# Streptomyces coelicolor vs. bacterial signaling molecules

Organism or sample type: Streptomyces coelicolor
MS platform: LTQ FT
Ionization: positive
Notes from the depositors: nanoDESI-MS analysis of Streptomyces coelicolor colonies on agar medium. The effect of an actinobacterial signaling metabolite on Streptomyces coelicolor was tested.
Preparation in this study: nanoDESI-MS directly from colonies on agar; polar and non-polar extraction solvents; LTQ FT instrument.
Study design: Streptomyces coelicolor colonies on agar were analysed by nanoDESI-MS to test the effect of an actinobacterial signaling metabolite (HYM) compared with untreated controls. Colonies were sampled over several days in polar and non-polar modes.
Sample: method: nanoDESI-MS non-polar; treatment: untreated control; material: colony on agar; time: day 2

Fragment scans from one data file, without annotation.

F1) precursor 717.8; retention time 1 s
strong (>30%): 319.2 320.2 397.3 398.3 401.2 402.2 516.4 598.3
medium (5-30%): 321.3 399.3 403.2 515.4 517.4 597.3 599.4

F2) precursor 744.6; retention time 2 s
strong (>30%): 319.3 401.3 425.4 543.5 625.4
medium (5-30%): 320.3 402.4 426.3 544.5 626.4

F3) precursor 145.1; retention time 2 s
strong (>30%): 97.9 127.9
medium (5-30%): 83.9 86.9 96.8 100.9 102.0 103.9 125.9 129.0

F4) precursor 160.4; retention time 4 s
strong (>30%): 112.9 113.9 131.9
medium (5-30%): 59.9 100.0 100.9 114.9 116.0 117.0 117.9 133.0 142.0 142.9

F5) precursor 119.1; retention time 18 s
strong (>30%): 57.8 58.9 71.9
medium (5-30%): 100.9

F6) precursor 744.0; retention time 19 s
strong (>30%): 319.4 401.3 425.3 543.4 625.4
weak (<5%): 426.3 544.4 626.4

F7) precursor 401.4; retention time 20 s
strong (>30%): 201.0
medium (5-30%): 153.9 165.1 166.1 283.1
weak (<5%): 184.1 202.1

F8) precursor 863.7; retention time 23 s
strong (>30%): 745.5
medium (5-30%): 744.5 844.4 845.6
weak (<5%): 717.2 845.0

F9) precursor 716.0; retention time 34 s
strong (>30%): 319.2 397.2 401.2 515.4 597.4
medium (5-30%): 320.2 398.3 402.3 516.4 598.3
weak (<5%): 283.1

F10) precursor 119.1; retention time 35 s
strong (>30%): 57.8 58.8 71.8
medium (5-30%): 72.8 100.9

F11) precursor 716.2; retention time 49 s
strong (>30%): 319.5 397.4 401.3 515.4 597.4
medium (5-30%): 320.3 398.3 402.3 516.4 598.3

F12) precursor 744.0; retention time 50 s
strong (>30%): 319.3 401.3 425.3 543.4 625.4
medium (5-30%): 542.5 624.4
weak (<5%): 320.3 402.4 424.4 426.3 544.5

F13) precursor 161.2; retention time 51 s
strong (>30%): 59.9 100.9 113.9 116.0 130.0 131.9 132.9 143.0 143.9
medium (5-30%): 84.0 89.9 102.9 113.0 115.0 118.0 135.1 142.0 151.6

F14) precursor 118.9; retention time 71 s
strong (>30%): 57.8 58.9 71.9
medium (5-30%): 100.8
weak (<5%): 72.8

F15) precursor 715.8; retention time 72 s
strong (>30%): 319.2 397.2 401.2 515.4 597.3
medium (5-30%): 320.2 398.2 402.3 516.3 598.4
weak (<5%): 596.3

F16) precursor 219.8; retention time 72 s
strong (>30%): 102.0 116.9 119.0 176.1 201.0 202.0
medium (5-30%): 83.9 116.0 118.0 132.9 134.1 134.7 149.2 159.9 173.1 191.0 203.0 210.7

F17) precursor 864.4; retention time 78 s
strong (>30%): 625.4 717.1 744.5 745.6 746.6 845.5 846.4 847.4
medium (5-30%): 517.2 618.5 703.4 716.0 723.3 734.2 734.7 768.2 797.7 818.8

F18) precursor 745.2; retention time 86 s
strong (>30%): 319.2 401.2 425.3 426.3 543.4 544.4 625.4 626.4
medium (5-30%): 320.2 402.2 427.3 627.4
weak (<5%): 519.3 545.4

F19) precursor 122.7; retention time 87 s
strong (>30%): 81.0 104.9 113.5
medium (5-30%): 94.0 94.9 105.8 122.3
weak (<5%): 82.0

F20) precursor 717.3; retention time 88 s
strong (>30%): 319.4 397.3 401.3 515.4 597.3
medium (5-30%): 320.3 398.3 402.3 516.4 598.3

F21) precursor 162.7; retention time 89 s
strong (>30%): 59.9 102.9
medium (5-30%): 102.0 135.0 144.0 145.0
weak (<5%): 112.0 121.0 130.1 134.0

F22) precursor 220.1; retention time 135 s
strong (>30%): 102.0 117.0 119.2 175.9 201.9
medium (5-30%): 118.2 120.1 123.9 133.0 137.0 148.1 155.7 160.1 160.9 162.0 177.1 201.0 210.1

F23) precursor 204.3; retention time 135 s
strong (>30%): 142.9 185.0
medium (5-30%): 100.0 112.9 114.0 125.0 129.1 143.9 160.0 186.1 186.9 187.9
weak (<5%): 158.1

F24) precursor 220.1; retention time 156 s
strong (>30%): 101.9 202.2
medium (5-30%): 119.0 120.0 125.1 145.9 176.0 177.0 200.7 205.9
weak (<5%): 135.4

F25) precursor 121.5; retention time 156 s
strong (>30%): 80.9 103.0 105.0
medium (5-30%): 74.9 103.9

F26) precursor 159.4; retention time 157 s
strong (>30%): 112.0 112.9 113.9 114.8
medium (5-30%): 70.0 74.0 98.9 99.9 115.9 116.9 132.0 141.0
weak (<5%): 75.0

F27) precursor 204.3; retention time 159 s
strong (>30%): 142.9 184.9
medium (5-30%): 99.9 112.9 125.1 126.0 144.1 158.0 186.1

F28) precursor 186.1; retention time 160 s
strong (>30%): 125.0 125.9
medium (5-30%): 115.9 167.2
weak (<5%): 101.9 144.0

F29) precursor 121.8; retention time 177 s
strong (>30%): 105.0
medium (5-30%): 80.9 103.0 109.8 113.5
weak (<5%): 75.0

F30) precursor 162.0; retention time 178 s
strong (>30%): 59.8 102.9 144.0
medium (5-30%): 89.9 101.9 114.9 129.1 130.0 132.9 135.0 143.0 145.0
weak (<5%): 84.0

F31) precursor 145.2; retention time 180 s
strong (>30%): 97.9 127.9
medium (5-30%): 83.9 85.9 96.9 100.9 102.0
weak (<5%): 104.0 125.9

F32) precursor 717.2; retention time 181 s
strong (>30%): 319.3 397.2 401.2 515.3 597.3
medium (5-30%): 320.2 398.2 402.3 516.4 598.4 599.3
weak (<5%): 519.4

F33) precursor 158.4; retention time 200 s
strong (>30%): 101.9 102.9
medium (5-30%): 56.8 115.9

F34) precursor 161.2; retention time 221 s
strong (>30%): 59.9 144.0
medium (5-30%): 89.9 100.9 102.0 102.9 114.0 115.0 116.0 118.0 129.1 130.1 132.1 133.0 143.0

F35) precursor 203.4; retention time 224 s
strong (>30%): 112.9 185.2
medium (5-30%): 87.7 99.9 112.1 113.9 130.1 143.0 144.0 158.1 186.2 187.2

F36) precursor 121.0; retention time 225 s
strong (>30%): 73.9 101.9
medium (5-30%): 58.0 58.9 71.9 103.0

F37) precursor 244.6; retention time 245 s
strong (>30%): 226.1 227.0
medium (5-30%): 112.0 118.0 120.1 129.1 147.0 181.1 184.2 185.1 200.0 203.0 212.1 217.2 224.2 228.1

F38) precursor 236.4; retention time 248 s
strong (>30%): 110.0 162.1 166.0 207.1
medium (5-30%): 118.0 137.9 167.0 190.0 208.1 217.1 218.0
weak (<5%): 69.9 163.1

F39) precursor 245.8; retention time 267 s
strong (>30%): 128.9 156.0 181.1 217.1 227.0 228.1 229.2
medium (5-30%): 85.9 99.9 114.0 120.0 158.0 175.1 185.1 186.1 200.1 201.1 218.1

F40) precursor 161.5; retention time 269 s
strong (>30%): 59.9 102.9 130.1 143.1 143.9
medium (5-30%): 84.0 90.0 102.0 114.9 129.1 133.0
weak (<5%): 145.0

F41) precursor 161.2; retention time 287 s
strong (>30%): 142.9 144.0
medium (5-30%): 59.9 84.0 89.9 101.0 102.0 103.0 114.0 115.0 116.0 118.0 129.0 129.9 131.9 133.0 142.1

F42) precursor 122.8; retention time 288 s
strong (>30%): 104.9
medium (5-30%): 80.9 113.5
weak (<5%): 104.1 105.9

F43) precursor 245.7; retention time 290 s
strong (>30%): 120.1 129.0 155.9 181.1 217.0 227.0 228.0 229.1
medium (5-30%): 100.1 118.2 147.1 158.1 185.1 186.0 199.3 200.1 201.1 218.1

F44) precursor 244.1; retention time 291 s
strong (>30%): 225.0 226.1 227.0
medium (5-30%): 129.1 147.0 156.0 185.0 198.1 217.2
weak (<5%): 118.0 121.0 184.1 200.0 209.2 228.1

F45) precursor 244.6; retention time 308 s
strong (>30%): 181.1 217.1 226.1 227.0
medium (5-30%): 111.9 118.1 120.0 129.1 147.1 156.0 184.1 185.0 200.1 203.0 214.2 228.0
weak (<5%): 201.2

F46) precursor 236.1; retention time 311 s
strong (>30%): 110.1 162.1 166.1 207.0
medium (5-30%): 69.9 118.0 138.0 163.1 167.0 189.9 208.0 217.0 218.0
weak (<5%): 191.0

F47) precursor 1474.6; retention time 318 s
strong (>30%): 1445.0 1445.5
medium (5-30%): 1350.7 1371.0 1399.0 1444.4 1446.2
weak (<5%): 1196.7 1306.0 1395.1 1415.5

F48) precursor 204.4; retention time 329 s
strong (>30%): 188.0
medium (5-30%): 100.0 126.1 143.1 143.9 185.0 185.9 187.0
weak (<5%): 125.1

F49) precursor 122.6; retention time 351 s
strong (>30%): 81.0 104.9 113.5
medium (5-30%): 81.9 94.0 104.1

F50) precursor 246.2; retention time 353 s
strong (>30%): 120.0 129.0 156.1 181.1 217.2 227.1 228.0 229.0
medium (5-30%): 115.0 140.0 147.1 158.1 175.1 185.1 186.2 200.1 201.1 219.1

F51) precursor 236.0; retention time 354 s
strong (>30%): 110.0 162.1 166.1 207.1
medium (5-30%): 70.0 118.0 138.0 163.0 167.0 190.0 208.1 217.1 218.0
weak (<5%): 191.0

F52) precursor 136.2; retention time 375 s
strong (>30%): 107.0 119.0 124.5
medium (5-30%): 81.0 118.0 120.0 127.6 133.9
weak (<5%): 133.0

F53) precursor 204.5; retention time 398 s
strong (>30%): 188.1
medium (5-30%): 100.0 143.0 158.0 185.0 186.1
weak (<5%): 125.1 125.8

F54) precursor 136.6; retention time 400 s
strong (>30%): 119.1 123.9 124.5 132.9
medium (5-30%): 90.9 108.0 126.9

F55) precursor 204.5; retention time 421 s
strong (>30%): 142.9 185.0
medium (5-30%): 88.0 100.0 113.0 116.1 125.1 126.0 144.0 158.1 175.1 186.1

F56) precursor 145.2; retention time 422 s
strong (>30%): 127.9
medium (5-30%): 83.8 86.0 97.0 97.9 101.9 126.0

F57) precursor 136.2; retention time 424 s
strong (>30%): 107.1 115.0 119.0 123.9
medium (5-30%): 91.1 94.0 118.0 124.5 132.6

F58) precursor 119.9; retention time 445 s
strong (>30%): 58.8 59.9 72.9 73.9 102.0
medium (5-30%): 58.0 71.9 93.0 103.0
weak (<5%): 101.0

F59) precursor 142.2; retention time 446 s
strong (>30%): 96.9
medium (5-30%): 73.9 74.9 95.9 101.0
weak (<5%): 124.0

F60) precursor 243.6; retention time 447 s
strong (>30%): 225.1 226.0
medium (5-30%): 129.1 227.1
weak (<5%): 185.1

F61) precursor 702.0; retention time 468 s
strong (>30%): 319.3 383.2 401.2 501.4 519.4 583.3
medium (5-30%): 201.1 320.2 382.3 384.3 402.3 502.5 520.3 582.3 584.3 683.3
weak (<5%): 305.3 397.4

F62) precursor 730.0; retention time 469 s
strong (>30%): 319.3 401.3 411.2 519.3 529.4 611.4
medium (5-30%): 320.2 402.3 410.3 412.2 528.5 530.4 610.5 612.4 710.4 711.4
weak (<5%): 283.2

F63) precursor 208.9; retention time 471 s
strong (>30%): 181.0 192.0
medium (5-30%): 83.8 125.0 135.9 153.0 163.9 166.1 189.9 191.1
weak (<5%): 70.0

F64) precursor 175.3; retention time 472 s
strong (>30%): 60.0 157.1 158.0
medium (5-30%): 115.9 130.0

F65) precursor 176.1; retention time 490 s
strong (>30%): 59.9 115.9 157.0 157.9
medium (5-30%): 129.9 158.9

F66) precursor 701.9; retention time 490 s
strong (>30%): 319.2 383.2 401.2 501.4 519.4 583.3
medium (5-30%): 201.1 320.3 382.3 384.3 402.3 500.4 502.4 520.4 582.4 584.3 597.3 683.3

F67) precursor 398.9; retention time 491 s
strong (>30%): 250.0 298.0
medium (5-30%): 380.2 381.2 382.0
weak (<5%): 264.0

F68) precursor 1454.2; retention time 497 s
strong (>30%): 1423.7 1424.5
medium (5-30%): 1061.6 1138.0 1175.6 1240.6 1284.8 1343.8 1350.2 1372.9 1425.1 1425.7 1430.8
weak (<5%): 1147.2 1323.4 1329.6 1409.5

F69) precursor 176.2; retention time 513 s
strong (>30%): 59.8 115.9 157.0 158.0
medium (5-30%): 129.9 159.0

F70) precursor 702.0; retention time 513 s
strong (>30%): 319.2 383.2 401.3 501.5 519.4 583.3
medium (5-30%): 201.1 320.3 384.4 402.3 502.4 520.4 582.3 584.3 683.4
weak (<5%): 382.3 500.4

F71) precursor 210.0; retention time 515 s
strong (>30%): 166.0 181.1 192.0
medium (5-30%): 84.0 110.0 125.0 136.1 164.0 165.1 167.1 182.1 191.0 193.0
weak (<5%): 152.9

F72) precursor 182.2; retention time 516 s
strong (>30%): 163.9
medium (5-30%): 110.0 136.1 137.9 164.9
weak (<5%): 112.0

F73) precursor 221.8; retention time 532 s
strong (>30%): 203.0
medium (5-30%): 104.0 118.0 129.1 163.0 175.1 176.0 177.1 189.2 193.1 199.0 204.0 205.0

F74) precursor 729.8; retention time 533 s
strong (>30%): 319.2 401.2 411.2 519.4 529.4 611.4
medium (5-30%): 320.3 402.3 412.3 528.4 530.4 610.4 612.4 710.4 711.3 712.4
weak (<5%): 410.3
